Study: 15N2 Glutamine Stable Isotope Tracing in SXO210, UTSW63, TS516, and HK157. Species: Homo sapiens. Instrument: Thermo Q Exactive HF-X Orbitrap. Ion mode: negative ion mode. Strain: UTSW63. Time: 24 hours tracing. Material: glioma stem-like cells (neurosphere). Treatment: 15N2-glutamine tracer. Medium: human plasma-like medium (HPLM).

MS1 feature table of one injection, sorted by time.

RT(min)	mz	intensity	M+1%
15.04	237.080	2.3e5	9
15.04	313.078	1.9e5	-
15.04	196.984	1.9e5	-
15.04	75.962	1.2e5	-
15.04	80.917	1.2e5	-
15.04	96.244	1.1e5	-
15.04	149.009	1.0e5	-
15.04	400.966	9.0e4	-
15.04	221.049	7.7e4	-
15.04	232.924	7.5e4	-
15.04	385.009	7.4e4	-
15.04	121.066	5.2e4	-
15.04	225.007	5.1e4	-
15.04	71.014	3.9e4	-
15.06	246.981	6.9e4	-
15.06	226.024	4.7e4	-
15.06	154.947	4.4e4	-
15.10	168.985	3.7e5	-
15.12	168.948	7.2e5	-
15.12	168.985	4.1e5	-
15.12	168.983	3.6e5	-
15.12	92.011	2.4e5	-
15.12	168.995	1.4e5	-
15.12	74.991	5.1e4	-
15.12	238.990	4.7e4	-
15.14	384.989	1.3e5	-
15.14	224.827	9.1e4	-
15.14	384.993	9.1e4	-
15.16	384.926	5.3e4	-
15.18	87.045	3.7e5	-
15.24	89.043	2.5e5	-
15.24	384.950	6.7e4	-
15.26	87.045	5.0e5	-
15.26	84.009	8.0e4	-
15.26	168.979	6.9e4	-
15.28	386.977	1.1e5	-
15.30	76.988	1.7e5	-
15.32	87.045	5.1e5	-
15.32	169.030	4.5e5	-
15.32	224.827	8.4e4	-
15.36	73.029	4.7e5	-
15.36	76.970	3.3e5	-
15.36	94.993	2.4e5	-
15.37	78.919	5.2e4	-
15.37	169.005	4.2e4	-
15.47	87.045	9.0e5	-
15.47	94.993	5.7e5	-
15.47	84.009	2.6e5	-
15.47	113.035	1.1e5	-
15.47	130.041	7.3e4	-
15.47	73.017	7.0e4	-
15.47	80.917	6.6e4	-
15.47	85.029	5.1e4	-
15.47	110.024	5.0e4	-
15.47	134.047	5.0e4	-
15.47	178.030	4.7e4	-
15.47	75.962	4.5e4	-
15.49	165.040	4.4e5	-
15.49	76.988	2.9e5	-
15.49	86.025	2.0e5	-
15.49	82.030	1.8e5	-
15.49	74.025	1.0e5	-
15.49	85.004	8.6e4	-
15.49	96.245	6.3e4	-
15.49	138.067	6.2e4	-
15.49	102.019	6.1e4	-
15.49	126.019	6.1e4	-
15.49	123.056	5.9e4	-
15.49	123.020	5.8e4	-
15.49	138.031	4.3e4	-
15.51	89.043	6.9e5	-
15.51	167.020	1.2e5	-
15.51	95.025	9.3e4	-
15.51	225.007	7.2e4	-
15.51	71.014	6.8e4	-
15.51	137.035	6.7e4	-
15.51	100.004	6.5e4	-
15.51	93.018	5.7e4	-
15.51	166.040	5.1e4	-
15.51	93.009	5.0e4	-
15.51	150.067	5.0e4	-
15.51	72.009	4.6e4	-
15.51	184.984	3.9e4	-
15.53	169.030	7.0e5	4
15.53	385.113	3.7e5	-
15.53	168.986	3.5e5	-
15.53	92.025	1.8e5	-
15.53	96.009	1.7e5	-
15.53	116.928	1.5e5	-
15.53	111.020	1.4e5	-
15.53	87.009	1.0e5	-
15.53	263.035	9.9e4	-
15.53	184.961	9.1e4	-
15.53	152.046	5.8e4	-
15.53	145.051	5.3e4	-
15.53	87.047	5.2e4	-
15.53	121.040	5.2e4	-
15.53	139.051	5.1e4	-
15.53	126.031	4.4e4	-
15.55	172.957	5.6e5	-
